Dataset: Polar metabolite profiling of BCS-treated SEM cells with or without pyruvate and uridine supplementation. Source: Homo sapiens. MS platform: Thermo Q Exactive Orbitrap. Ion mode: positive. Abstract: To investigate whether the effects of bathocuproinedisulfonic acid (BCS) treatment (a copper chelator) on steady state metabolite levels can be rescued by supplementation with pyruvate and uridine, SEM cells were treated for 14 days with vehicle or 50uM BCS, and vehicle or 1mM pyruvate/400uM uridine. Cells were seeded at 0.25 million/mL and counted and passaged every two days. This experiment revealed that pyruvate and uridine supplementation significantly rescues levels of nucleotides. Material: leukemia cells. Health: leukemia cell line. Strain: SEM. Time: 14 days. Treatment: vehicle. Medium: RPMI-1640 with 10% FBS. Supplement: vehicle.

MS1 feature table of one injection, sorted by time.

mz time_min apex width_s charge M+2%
201.052 5.87 4.5e4 7 - -
213.098 5.90 4.0e5 58 - -
287.086 5.90 3.2e5 16 - -
150.000 5.90 1.6e5 18 - -
151.008 5.90 9.2e4 26 - -
275.030 5.90 6.9e4 16 - -
191.027 5.90 6.5e4 22 - -
289.136 5.90 6.2e4 16 - -
193.133 5.90 6.1e4 88 - -
361.122 5.90 6.1e4 10 - -
313.174 5.90 5.4e4 67 - -
201.086 5.90 5.2e4 28 - -
384.293 5.90 5.2e4 139 - -
438.376 5.90 5.0e4 10 - -
356.277 5.90 4.8e4 9 - -
202.034 5.90 4.6e4 6 - -
212.149 5.90 4.5e4 16 - -
142.049 5.90 4.3e4 12 - -
133.085 5.90 4.1e4 13 - -
130.061 5.92 3.8e5 16 - -
283.037 5.92 2.5e5 40 - -
214.090 5.92 2.5e5 53 - -
788.607 5.92 2.3e5 27 1 -
130.086 5.92 2.3e5 16 - -
532.438 5.92 1.4e5 50 1 -
691.988 5.92 1.0e5 18 - -
240.142 5.92 9.8e4 26 - -
269.210 5.92 9.1e4 67 - -
90.547 5.92 8.6e4 16 - -
118.050 5.92 7.5e4 19 - -
252.049 5.92 6.5e4 84 - -
332.998 5.92 6.4e4 13 - -
211.096 5.92 5.0e4 54 - -
149.063 5.92 4.9e4 15 - -
136.075 5.92 4.8e4 47 - -
502.242 5.92 4.5e4 6 - -
211.132 5.92 4.3e4 7 - -
85.028 5.92 4.2e4 18 - -
147.080 5.92 4.1e4 6 - -
263.075 5.95 5.0e5 19 1 -
127.072 5.95 4.7e5 7 - -
122.096 5.95 3.8e5 126 1 -
284.098 5.95 3.1e5 16 - -
732.997 5.95 2.8e5 13 1 -
245.065 5.95 2.2e5 16 - -
189.050 5.95 2.2e5 13 - -
207.061 5.95 1.8e5 15 - -
242.086 5.95 1.6e5 15 - -
106.086 5.95 1.4e5 15 - -
187.180 5.95 1.4e5 64 - -
447.344 5.95 1.3e5 92 - -
247.041 5.95 1.1e5 28 - -
680.471 5.95 1.0e5 59 - -
285.093 5.95 9.9e4 26 - -
664.452 5.95 9.5e4 62 - -
830.897 5.95 8.0e4 50 - -
151.111 5.95 7.5e4 154 - -
198.185 5.95 7.1e4 38 - -
73.064 5.95 6.7e4 70 - -
189.086 5.95 6.5e4 12 - -
312.113 5.95 6.1e4 67 - -
147.087 5.95 5.9e4 12 - -
648.457 5.95 5.6e4 13 - -
235.153 5.95 5.5e4 106 - -
294.226 5.95 5.4e4 31 - -
283.174 5.95 5.1e4 26 - -
245.193 5.95 5.1e4 34 - -
171.101 5.95 4.9e4 50 - -
152.128 5.95 4.7e4 40 - -
213.086 5.95 4.4e4 12 - -
172.060 5.95 4.2e4 15 - -
226.179 5.97 5.4e5 70 - -
206.065 5.97 3.9e5 25 - -
134.117 5.97 2.4e5 24 - -
188.055 5.97 1.3e5 26 - -
391.042 5.97 9.4e4 16 - -
200.164 5.97 9.3e4 56 - -
270.102 5.97 8.2e4 49 - -
358.366 5.97 8.0e4 49 - -
227.138 5.97 6.7e4 41 - -
395.997 5.97 6.5e4 19 - -
164.143 5.97 5.8e4 27 - -
277.199 5.97 5.6e4 28 - -
207.049 5.97 5.3e4 10 - -
297.241 5.97 4.0e4 34 - -
239.138 6.00 6.0e5 67 - -
224.076 6.00 4.1e5 21 - -
118.089 6.00 1.9e5 18 - -
293.040 6.00 1.9e5 24 - -
250.987 6.00 1.9e5 69 - -
760.575 6.00 1.8e5 31 1 28
189.039 6.00 1.8e5 16 - -
229.198 6.00 1.4e5 61 - -
404.979 6.00 1.3e5 28 - -
460.201 6.00 1.3e5 59 - -
338.154 6.00 1.2e5 16 - -
123.013 6.00 1.1e5 22 - -
118.092 6.00 1.1e5 13 - -
229.042 6.00 1.0e5 12 - -
118.052 6.00 1.0e5 16 - -
